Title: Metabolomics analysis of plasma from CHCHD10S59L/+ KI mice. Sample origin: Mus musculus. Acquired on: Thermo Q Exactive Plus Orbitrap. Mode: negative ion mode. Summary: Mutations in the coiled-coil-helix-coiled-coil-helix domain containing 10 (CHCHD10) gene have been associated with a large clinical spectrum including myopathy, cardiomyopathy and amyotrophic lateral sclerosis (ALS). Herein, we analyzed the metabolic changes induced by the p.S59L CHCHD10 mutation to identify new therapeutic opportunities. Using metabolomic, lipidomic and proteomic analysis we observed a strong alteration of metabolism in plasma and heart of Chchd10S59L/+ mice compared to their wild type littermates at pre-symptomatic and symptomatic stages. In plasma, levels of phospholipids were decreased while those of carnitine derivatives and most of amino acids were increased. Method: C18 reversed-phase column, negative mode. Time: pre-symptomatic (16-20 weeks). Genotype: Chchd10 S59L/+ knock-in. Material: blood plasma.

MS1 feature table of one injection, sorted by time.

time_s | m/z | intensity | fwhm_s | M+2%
531 | 190.051 | 2.4e5 | 4 | -
531 | 174.055 | 2.9e5 | 4 | -
531 | 274.070 | 2.1e5 | 4 | -
531 | 201.113 | 9.6e5 | 3 | -
531 | 184.097 | 8.7e5 | 4 | -
532 | 252.086 | 1.5e5 | 4 | -
532 | 119.034 | 5.9e5 | 16 | -
532 | 273.008 | 3.5e5 | 8 | -
532 | 118.926 | 3.5e5 | 4 | -
532 | 111.019 | 2.4e5 | 16 | -
532 | 427.219 | 1.9e5 | 3 | -
532 | 124.006 | 1.6e5 | 6 | -
532 | 488.228 | 4.9e5 | 4 | -
532 | 244.119 | 3.5e5 | 5 | -
532 | 211.097 | 1.8e5 | 6 | -
533 | 269.103 | 1.6e5 | 6 | -
533 | 310.134 | 3.3e5 | 4 | -
533 | 456.202 | 2.8e5 | 4 | -
533 | 301.130 | 1.8e5 | 4 | -
533 | 160.040 | 1.6e5 | 4 | -
533 | 304.026 | 4.4e5 | 6 | -
533 | 278.107 | 2.7e5 | 5 | -
533 | 399.027 | 1.5e5 | 6 | -
534 | 207.066 | 5.3e5 | 6 | -
534 | 404.193 | 8.7e5 | 3 | -
534 | 334.982 | 1.9e5 | 5 | -
535 | 391.136 | 1.0e6 | 4 | -
535 | 385.119 | 4.1e5 | 3 | -
535 | 253.023 | 3.7e5 | 6 | -
535 | 413.118 | 3.6e5 | 4 | -
535 | 407.100 | 2.9e5 | 4 | -
535 | 290.010 | 2.8e5 | 5 | -
535 | 385.993 | 2.6e5 | 5 | -
535 | 321.156 | 1.9e5 | 4 | -
535 | 381.107 | 1.8e5 | 3 | -
535 | 129.018 | 1.6e5 | 17 | -
535 | 211.038 | 6.8e5 | 5 | 9
535 | 331.039 | 5.2e5 | 7 | -
535 | 400.083 | 4.3e5 | 4 | -
535 | 109.065 | 3.9e5 | 6 | -
535 | 275.008 | 2.5e5 | 5 | -
535 | 256.119 | 2.4e5 | 4 | -
535 | 231.041 | 2.0e5 | 5 | -
535 | 318.005 | 1.0e6 | 5 | -
535 | 129.091 | 5.0e5 | 5 | -
535 | 294.990 | 2.8e5 | 5 | -
535 | 201.077 | 2.3e5 | 7 | -
535 | 241.057 | 1.6e5 | 6 | -
536 | 325.022 | 5.6e5 | 7 | -
536 | 117.918 | 4.8e5 | 3 | -
536 | 264.055 | 2.8e5 | 6 | -
536 | 240.085 | 2.6e5 | 4 | -
536 | 393.010 | 2.0e5 | 7 | -
536 | 279.026 | 1.8e5 | 6 | -
536 | 118.926 | 3.4e5 | 3 | -
536 | 307.140 | 1.7e5 | 3 | -
536 | 243.124 | 2.3e5 | 4 | -
536 | 285.146 | 1.7e5 | 3 | -
536 | 115.039 | 1.5e5 | 55 | -
538 | 299.114 | 1.9e5 | 6 | -
538 | 118.926 | 3.4e5 | 2 | -
538 | 223.098 | 1.9e5 | 4 | -
538 | 205.087 | 1.8e5 | 4 | -
538 | 229.108 | 7.9e5 | 4 | -
539 | 251.090 | 1.6e5 | 3 | -
539 | 258.135 | 9.8e5 | 7 | -
539 | 118.926 | 3.4e5 | 6 | -
539 | 199.097 | 2.9e5 | 4 | -
539 | 252.086 | 2.6e5 | 4 | -
539 | 217.108 | 6.9e5 | 4 | -
540 | 115.075 | 3.7e5 | 13 | -
540 | 202.108 | 7.4e5 | 5 | -
541 | 225.074 | 2.9e5 | 5 | -
541 | 228.124 | 2.6e5 | 4 | -
541 | 226.108 | 5.8e5 | 6 | -
542 | 189.016 | 9.4e5 | 3 | -
542 | 220.955 | 6.6e5 | 3 | -
542 | 250.988 | 4.6e5 | 3 | -
542 | 318.975 | 1.7e5 | 3 | -
543 | 242.140 | 9.2e5 | 3 | -
543 | 249.958 | 2.9e5 | 4 | -
543 | 272.151 | 1.6e5 | 7 | -
544 | 90.932 | 2.1e5 | 48 | -
544 | 451.294 | 1.7e5 | 3 | -
544 | 257.094 | 4.2e5 | 3 | -
545 | 240.028 | 4.7e5 | 3 | -
545 | 130.065 | 2.6e5 | 4 | -
545 | 244.156 | 1.7e5 | 3 | -
545 | 190.051 | 1.0e6 | 3 | -
545 | 218.046 | 4.7e5 | 3 | -
545 | 118.926 | 3.2e5 | 2 | -
545 | 259.014 | 2.5e5 | 6 | -
545 | 445.079 | 1.6e5 | 4 | -
546 | 144.045 | 1.8e5 | 4 | -
546 | 255.088 | 1.7e5 | 5 | -
546 | 245.057 | 1.6e5 | 3 | -
546 | 127.075 | 5.9e5 | 4 | -
546 | 239.054 | 1.9e5 | 4 | -
547 | 151.039 | 6.0e5 | 2 | -
547 | 159.102 | 4.3e5 | 5 | -
547 | 281.115 | 2.3e5 | 3 | -
548 | 383.220 | 3.1e5 | 3 | -
548 | 254.140 | 1.7e5 | 4 | -
548 | 231.124 | 2.0e5 | 5 | -
548 | 145.086 | 1.8e5 | 3 | -
549 | 230.140 | 1.7e5 | 5 | -
549 | 240.124 | 1.5e5 | 7 | -
549 | 218.082 | 8.4e5 | 4 | -
549 | 373.178 | 3.6e5 | 3 | -
550 | 118.926 | 3.2e5 | 5 | -
550 | 241.120 | 1.7e5 | 4 | -
550 | 347.136 | 9.4e5 | 4 | -
550 | 103.919 | 4.5e5 | 38 | -
550 | 369.117 | 2.0e5 | 4 | -
551 | 198.113 | 9.9e5 | 3 | -
551 | 371.219 | 5.7e5 | 6 | -
551 | 361.191 | 1.9e5 | 3 | -
551 | 118.926 | 3.3e5 | 3 | -
551 | 272.055 | 1.5e5 | 3 | -
552 | 204.066 | 9.6e5 | 4 | -
552 | 398.230 | 4.7e5 | 3 | -
552 | 163.076 | 1.6e5 | 6 | -
552 | 212.129 | 1.6e5 | 3 | -
552 | 465.309 | 6.3e5 | 3 | -
553 | 283.167 | 4.6e5 | 4 | -
553 | 236.093 | 5.4e5 | 4 | -
553 | 228.124 | 1.0e6 | 4 | -
553 | 310.167 | 5.0e5 | 3 | -
553 | 210.150 | 2.8e5 | 3 | -
554 | 322.128 | 2.5e5 | 3 | -
554 | 183.066 | 2.4e5 | 4 | -
555 | 201.113 | 6.3e5 | 4 | -
555 | 229.108 | 5.1e5 | 5 | -
555 | 357.204 | 3.7e5 | 5 | -
556 | 242.140 | 9.3e5 | 3 | -
556 | 198.150 | 5.1e5 | 3 | -
556 | 118.926 | 3.5e5 | 5 | -
556 | 223.098 | 2.1e5 | 3 | -
556 | 310.128 | 1.9e5 | 3 | -
556 | 279.086 | 1.8e5 | 3 | -
556 | 257.104 | 8.6e5 | 4 | -
557 | 203.002 | 3.4e5 | 6 | -
557 | 244.119 | 1.9e5 | 4 | -
557 | 169.086 | 1.8e5 | 7 | -
557 | 421.163 | 1.8e5 | 3 | -
557 | 227.093 | 8.5e5 | 4 | -
558 | 61.987 | 3.2e5 | 38 | -
558 | 229.119 | 3.9e5 | 4 | -
558 | 251.102 | 2.7e5 | 4 | -
559 | 245.103 | 4.8e5 | 4 | -
559 | 261.135 | 4.3e5 | 7 | -
559 | 355.225 | 3.7e5 | 3 | -
559 | 307.134 | 1.8e5 | 3 | -
560 | 560.291 | 1.7e5 | 4 | 37
561 | 118.926 | 3.1e5 | 2 | -
561 | 263.091 | 9.2e5 | 4 | -
561 | 173.926 | 2.3e5 | 38 | -
561 | 198.113 | 2.3e5 | 3 | -
561 | 331.078 | 1.8e5 | 4 | -
562 | 417.120 | 2.6e5 | 3 | -
562 | 130.086 | 2.5e5 | 16 | -
563 | 308.112 | 4.8e5 | 3 | -
563 | 202.072 | 1.9e5 | 15 | -
563 | 353.209 | 6.7e5 | 3 | -
563 | 254.067 | 2.6e5 | 3 | -
563 | 119.034 | 6.0e5 | 32 | -
563 | 118.926 | 3.4e5 | 4 | -
563 | 574.306 | 1.9e5 | 5 | 34
564 | 239.090 | 5.9e5 | 3 | -
564 | 307.078 | 1.9e5 | 3 | -
564 | 298.130 | 1.8e5 | 5 | -
564 | 612.332 | 1.6e5 | 3 | -
564 | 197.093 | 2.8e5 | 3 | -
564 | 256.156 | 1.6e5 | 4 | -
565 | 252.124 | 2.3e5 | 3 | -
565 | 171.102 | 3.9e5 | 5 | -
565 | 306.102 | 3.5e5 | 5 | -
565 | 118.926 | 3.3e5 | 4 | -
566 | 373.235 | 2.3e5 | 7 | -
566 | 257.101 | 8.1e5 | 3 | -
566 | 283.119 | 7.1e5 | 4 | -
566 | 438.135 | 2.0e5 | 4 | -
567 | 114.933 | 5.9e5 | 40 | -
567 | 117.918 | 5.2e5 | 37 | -
567 | 259.119 | 2.4e5 | 6 | -
567 | 285.183 | 5.6e5 | 3 | -
567 | 369.204 | 4.1e5 | 3 | -
567 | 336.105 | 2.7e5 | 3 | -
567 | 196.098 | 1.6e5 | 4 | -
567 | 433.256 | 4.9e5 | 4 | -
567 | 185.081 | 3.1e5 | 9 | -
567 | 357.204 | 1.9e5 | 5 | -
567 | 222.111 | 1.8e5 | 3 | -
567 | 219.077 | 1.6e5 | 3 | -
568 | 373.178 | 6.8e5 | 3 | -
568 | 322.128 | 5.6e5 | 3 | -
568 | 487.176 | 2.0e5 | 5 | -
568 | 455.150 | 1.9e5 | 3 | -
568 | 229.108 | 3.7e5 | 4 | -
568 | 268.156 | 3.4e5 | 3 | -
569 | 231.087 | 4.8e5 | 4 | -
569 | 200.093 | 4.6e5 | 10 | -
569 | 118.926 | 3.3e5 | 3 | -
569 | 244.127 | 1.8e5 | 4 | -
570 | 156.102 | 3.4e5 | 11 | -
570 | 230.082 | 2.8e5 | 3 | -
571 | 329.123 | 4.1e5 | 4 | -
571 | 583.282 | 1.6e5 | 2 | -
571 | 221.082 | 4.1e5 | 4 | -
571 | 324.182 | 1.8e5 | 4 | -
571 | 211.097 | 3.3e5 | 17 | -
571 | 258.172 | 1.8e5 | 4 | -
572 | 299.162 | 9.8e5 | 4 | -
572 | 104.953 | 1.9e5 | 45 | -
572 | 213.964 | 7.5e5 | 17 | -
572 | 207.043 | 1.9e5 | 4 | -
573 | 152.035 | 1.6e5 | 3 | -
573 | 180.972 | 5.7e5 | 46 | -
574 | 471.181 | 1.0e6 | 3 | 9
574 | 375.206 | 8.5e5 | 3 | 32
574 | 453.223 | 3.7e5 | 3 | -
574 | 339.229 | 2.2e5 | 3 | -
574 | 321.219 | 1.6e5 | 4 | -
574 | 325.089 | 1.5e5 | 3 | -
574 | 571.234 | 9.9e5 | 4 | 9
574 | 257.101 | 8.4e5 | 3 | -
574 | 168.102 | 2.4e5 | 4 | -
574 | 225.113 | 2.3e5 | 4 | -
574 | 311.112 | 2.3e5 | 5 | -
574 | 118.926 | 3.4e5 | 3 | -
574 | 110.975 | 3.2e5 | 7 | -
574 | 378.919 | 2.7e5 | 38 | -
574 | 384.936 | 1.7e5 | 24 | -
575 | 361.151 | 2.6e5 | 4 | -
575 | 288.956 | 1.9e5 | 5 | -
575 | 370.915 | 1.6e5 | 4 | -
575 | 159.102 | 6.2e5 | 3 | -
576 | 360.956 | 4.1e5 | 6 | -
576 | 484.984 | 3.2e5 | 3 | -
576 | 244.029 | 3.1e5 | 12 | -
576 | 92.025 | 2.5e5 | 4 | -
576 | 245.103 | 2.3e5 | 3 | -
576 | 254.067 | 5.5e5 | 4 | -
576 | 434.960 | 2.3e5 | 4 | -
576 | 428.943 | 2.1e5 | 5 | -
576 | 234.077 | 1.8e5 | 9 | -
577 | 268.156 | 1.1e6 | 3 | -
577 | 366.972 | 5.0e5 | 5 | -
577 | 355.225 | 1.8e5 | 3 | -
577 | 171.102 | 3.8e5 | 4 | -
577 | 246.887 | 1.8e5 | 26 | -
577 | 227.093 | 1.7e5 | 5 | -
577 | 133.050 | 1.6e5 | 60 | -
577 | 193.050 | 3.7e5 | 4 | -
577 | 207.066 | 5.6e5 | 4 | -
577 | 464.244 | 1.7e5 | 3 | -
578 | 245.140 | 4.9e5 | 4 | -
578 | 143.107 | 6.8e5 | 4 | -
578 | 255.085 | 4.1e5 | 3 | -
578 | 248.961 | 7.2e5 | 44 | -
578 | 164.927 | 4.4e5 | 59 | -
578 | 315.099 | 1.8e5 | 3 | -
579 | 117.918 | 4.9e5 | 6 | -
579 | 304.915 | 2.4e5 | 36 | -
579 | 310.932 | 4.6e5 | 39 | -
579 | 118.926 | 3.7e5 | 3 | -
579 | 394.235 | 2.4e5 | 3 | -
580 | 316.948 | 3.6e5 | 35 | -
580 | 317.115 | 1.8e5 | 5 | -
580 | 311.162 | 3.1e5 | 5 | -
581 | 357.204 | 2.7e5 | 5 | -
581 | 197.118 | 1.6e5 | 4 | -
581 | 557.219 | 2.3e5 | 3 | -
581 | 325.214 | 2.0e5 | 3 | -
581 | 175.097 | 2.8e5 | 20 | -
581 | 153.091 | 1.7e5 | 5 | -
581 | 357.011 | 1.6e5 | 6 | -
581 | 113.925 | 9.6e5 | 11 | -
581 | 253.106 | 3.4e5 | 3 | -
581 | 329.161 | 3.3e5 | 4 | -
581 | 190.104 | 3.1e5 | 4 | -
581 | 258.172 | 2.5e5 | 3 | -
581 | 513.319 | 1.6e5 | 3 | -
581 | 197.082 | 1.6e5 | 9 | -
582 | 435.131 | 1.0e6 | 3 | -
582 | 278.071 | 4.6e5 | 6 | -
582 | 131.034 | 4.3e5 | 61 | -
582 | 612.824 | 3.9e5 | 3 | -
582 | 255.073 | 3.9e5 | 4 | -
582 | 313.178 | 3.8e5 | 3 | -
582 | 256.119 | 2.9e5 | 5 | -
582 | 503.120 | 2.2e5 | 4 | -
582 | 496.103 | 2.1e5 | 3 | -
582 | 451.105 | 1.8e5 | 3 | -
582 | 261.021 | 1.7e5 | 4 | -
582 | 286.130 | 1.6e5 | 3 | -
582 | 439.207 | 1.6e5 | 5 | -
582 | 453.105 | 1.6e5 | 3 | -
582 | 428.114 | 1.0e6 | 3 | -
582 | 332.021 | 1.0e6 | 5 | -
582 | 309.005 | 9.5e5 | 5 | -
582 | 225.053 | 9.2e5 | 5 | -
582 | 361.191 | 8.1e5 | 3 | 38
582 | 114.933 | 6.9e5 | 27 | -
582 | 324.055 | 4.4e5 | 4 | -
582 | 304.026 | 2.8e5 | 5 | -
582 | 201.113 | 2.4e5 | 3 | -
582 | 651.237 | 2.3e5 | 3 | -
582 | 509.136 | 2.2e5 | 4 | -
582 | 328.026 | 2.0e5 | 4 | -
582 | 375.203 | 1.9e5 | 2 | -
582 | 340.041 | 1.7e5 | 2 | -
582 | 141.091 | 1.6e5 | 7 | -
582 | 381.240 | 1.6e5 | 7 | -
582 | 160.040 | 8.2e5 | 3 | -
582 | 318.041 | 6.7e5 | 5 | -
582 | 169.086 | 5.1e5 | 5 | -
582 | 267.039 | 4.9e5 | 6 | -
582 | 348.998 | 3.9e5 | 5 | -
582 | 213.113 | 3.8e5 | 4 | -
582 | 638.202 | 2.5e5 | 3 | -
582 | 292.117 | 1.7e5 | 4 | -
582 | 386.029 | 1.7e5 | 5 | -
582 | 247.053 | 1.6e5 | 3 | -
583 | 119.034 | 6.1e5 | 42 | -
583 | 217.108 | 4.8e5 | 11 | -
583 | 289.023 | 4.0e5 | 4 | -
583 | 613.325 | 3.5e5 | 2 | -
583 | 343.188 | 2.8e5 | 9 | -
583 | 245.056 | 2.6e5 | 5 | -
583 | 454.239 | 1.9e5 | 2 | -
583 | 223.074 | 1.9e5 | 3 | -
583 | 291.019 | 1.7e5 | 5 | -
583 | 254.103 | 1.7e5 | 4 | -
583 | 287.023 | 4.9e5 | 4 | -
583 | 207.051 | 4.4e5 | 330 | -
583 | 431.123 | 2.5e5 | 2 | -
583 | 97.065 | 2.0e5 | 3 | -
583 | 645.219 | 1.9e5 | 3 | -
583 | 339.038 | 1.0e6 | 6 | -
583 | 118.926 | 4.4e5 | 3 | -
583 | 123.080 | 2.9e5 | 3 | -
583 | 400.008 | 2.4e5 | 5 | -
583 | 388.209 | 2.4e5 | 3 | -
583 | 269.036 | 1.7e5 | 5 | -
583 | 117.918 | 5.5e5 | 9 | -
583 | 226.136 | 2.0e5 | 3 | -
583 | 233.001 | 1.6e5 | 2 | -
584 | 345.055 | 1.0e6 | 6 | -
584 | 189.104 | 4.8e5 | 3 | -
584 | 293.042 | 2.1e5 | 5 | -
584 | 187.031 | 1.6e5 | 4 | -
584 | 407.026 | 3.7e5 | 7 | -
584 | 467.996 | 1.9e5 | 4 | -
584 | 342.981 | 1.5e5 | 4 | -
584 | 271.130 | 3.2e5 | 9 | -
584 | 318.204 | 2.7e5 | 4 | -
584 | 295.167 | 2.5e5 | 3 | -
585 | 154.022 | 3.0e5 | 2 | -
585 | 262.011 | 2.3e5 | 5 | -
585 | 413.043 | 3.1e5 | 7 | -
585 | 269.140 | 2.3e5 | 4 | -
585 | 257.103 | 1.6e5 | 5 | -
585 | 179.034 | 4.4e5 | 4 | -
585 | 258.135 | 5.4e5 | 3 | -
586 | 118.926 | 3.6e5 | 4 | -
586 | 213.074 | 2.7e5 | 9 | -
587 | 353.209 | 4.3e5 | 3 | -
587 | 299.162 | 4.2e5 | 9 | -
587 | 165.978 | 2.5e5 | 16 | -
587 | 188.010 | 1.8e5 | 6 | -
588 | 226.145 | 2.4e5 | 3 | -
588 | 255.124 | 9.1e5 | 5 | -
588 | 162.055 | 3.2e5 | 4 | -
588 | 301.061 | 3.0e5 | 4 | -
589 | 203.129 | 6.8e5 | 5 | -
589 | 307.078 | 3.5e5 | 5 | -
589 | 339.104 | 2.4e5 | 3 | -
589 | 348.052 | 1.6e5 | 4 | -
589 | 271.117 | 6.7e5 | 4 | -
589 | 259.119 | 6.8e5 | 4 | -
589 | 369.049 | 1.7e5 | 3 | -
589 | 281.101 | 1.6e5 | 4 | -
589 | 277.106 | 1.8e5 | 4 | -
590 | 131.034 | 4.0e5 | 141 | -
590 | 118.926 | 3.0e5 | 1 | -
590 | 451.208 | 2.4e5 | 3 | -
590 | 337.214 | 2.1e5 | 6 | -
590 | 373.191 | 6.3e5 | 3 | 31
590 | 280.117 | 2.4e5 | 3 | -
590 | 285.146 | 1.8e5 | 3 | -
590 | 295.167 | 2.4e5 | 3 | -
590 | 400.210 | 2.2e5 | 3 | -
590 | 135.008 | 2.1e5 | 10 | -
591 | 109.028 | 3.4e5 | 14 | -
591 | 152.035 | 2.1e5 | 4 | -
591 | 129.018 | 1.6e5 | 49 | -
591 | 265.106 | 7.8e5 | 4 | -
591 | 333.094 | 1.8e5 | 3 | -
591 | 460.213 | 5.7e5 | 3 | -
